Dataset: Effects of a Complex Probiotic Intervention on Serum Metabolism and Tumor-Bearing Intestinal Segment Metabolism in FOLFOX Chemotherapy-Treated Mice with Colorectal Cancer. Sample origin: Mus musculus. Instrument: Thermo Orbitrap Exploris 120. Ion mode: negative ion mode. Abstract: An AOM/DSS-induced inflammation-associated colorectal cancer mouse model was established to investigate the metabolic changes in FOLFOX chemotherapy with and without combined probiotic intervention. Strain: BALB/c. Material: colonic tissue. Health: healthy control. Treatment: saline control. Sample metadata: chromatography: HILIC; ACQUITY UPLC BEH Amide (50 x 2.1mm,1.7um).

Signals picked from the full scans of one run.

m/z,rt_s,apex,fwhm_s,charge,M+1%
141.016,123,4.2e6,7,1,4
254.014,124,8.0e6,34,1,7
103.039,124,6.2e6,3,1,4
410.266,124,3.5e6,3,1,21
189.040,124,7.0e6,3,1,7
296.072,125,2.8e6,4,1,9
146.965,129,5.7e6,30,-,-
221.092,131,1.9e6,4,1,12
242.077,132,4.4e6,4,1,9
243.061,132,3.1e6,4,1,10
341.082,139,3.2e6,8,1,11
568.266,139,2.6e6,3,1,29
283.077,140,1.0e7,5,1,9
130.050,140,7.4e6,4,1,5
285.093,142,2.0e6,4,1,7
166.036,144,2.0e6,4,1,6
524.298,145,2.1e6,3,1,27
599.318,147,2.5e6,3,1,30
164.071,149,2.8e7,5,1,10
583.323,149,1.1e7,3,1,29
282.083,149,1.1e7,3,1,10
345.078,149,1.9e6,4,1,12
130.087,150,2.3e7,2,1,16
436.086,150,2.1e6,3,1,13
210.016,151,2.5e7,8,1,5
89.024,151,9.4e6,13,-,-
160.040,151,7.6e6,5,1,9
177.990,151,7.4e6,10,1,4
255.232,151,7.3e6,101,-,-
204.029,151,4.0e6,5,1,12
283.263,151,2.9e6,117,-,-
105.037,151,2.5e6,27,-,-
196.001,151,1.9e6,8,1,5
336.060,151,1.9e6,3,1,9
152.995,151,2.5e7,3,1,3
133.106,151,1.7e7,3,1,6
557.307,151,6.6e6,3,1,27
203.082,151,5.0e6,3,1,11
159.056,151,3.5e6,6,-,-
203.045,151,1.9e6,5,1,10
218.102,153,2.5e7,3,1,10
281.098,153,8.7e6,3,1,9
283.077,153,6.1e6,5,1,9
281.247,154,6.9e6,118,1,20
279.232,155,4.1e6,118,-,-
176.092,155,3.1e6,3,1,8
222.133,157,3.3e7,4,1,10
89.024,157,1.3e7,5,-,-
189.066,157,4.2e6,4,1,12
364.280,157,2.1e6,3,1,18
293.207,157,4.6e6,3,1,14
131.090,157,2.5e6,4,1,6
182.031,158,8.2e6,5,1,6
325.088,163,4.1e6,7,1,12
148.043,163,1.0e7,4,1,6
89.024,163,7.1e6,12,-,-
254.014,163,5.1e6,7,1,7
360.070,163,3.4e6,3,1,11
242.051,164,4.4e6,5,1,7
211.000,164,2.0e6,4,1,5
217.002,165,7.5e6,11,1,6
141.016,165,7.0e6,32,1,5
146.965,165,4.8e6,5,-,-
201.025,165,7.5e6,11,1,13
271.003,167,5.1e6,3,-,-
624.063,168,8.1e6,4,1,16
874.091,168,7.8e6,4,1,43
749.077,168,7.0e6,4,1,22
999.105,168,4.9e6,3,1,49
1124.120,168,2.8e6,3,1,74
936.599,168,2.5e6,3,1,86
811.584,168,2.0e6,3,2,49
124.007,169,1.4e8,4,1,2
185.021,169,4.8e7,3,1,4
249.021,169,2.7e7,4,1,4
499.049,169,1.4e7,4,1,12
146.045,170,2.8e6,3,-,-
303.232,171,5.3e6,117,1,22
128.035,172,2.4e7,3,1,5
116.071,172,2.3e7,4,1,5
89.024,172,6.3e6,12,-,-
271.003,172,5.9e6,6,1,4
134.049,172,2.1e6,3,-,-
286.977,173,2.4e6,6,1,5
180.066,175,8.5e6,3,1,10
208.984,175,3.1e6,5,1,2
146.965,175,5.3e6,6,-,-
429.135,175,2.5e6,4,1,19
217.002,176,5.5e6,10,1,6
287.051,177,1.0e7,3,1,11
254.014,177,4.0e6,8,1,7
114.055,178,2.2e7,3,1,5
212.032,181,2.2e6,3,1,7
156.990,182,3.0e8,5,1,4
352.943,182,4.9e7,4,1,9
450.919,182,4.8e7,4,1,11
548.896,182,2.3e7,3,1,13
254.967,182,1.7e7,4,1,7
646.873,182,1.0e7,3,1,14
408.909,182,7.0e6,5,1,8
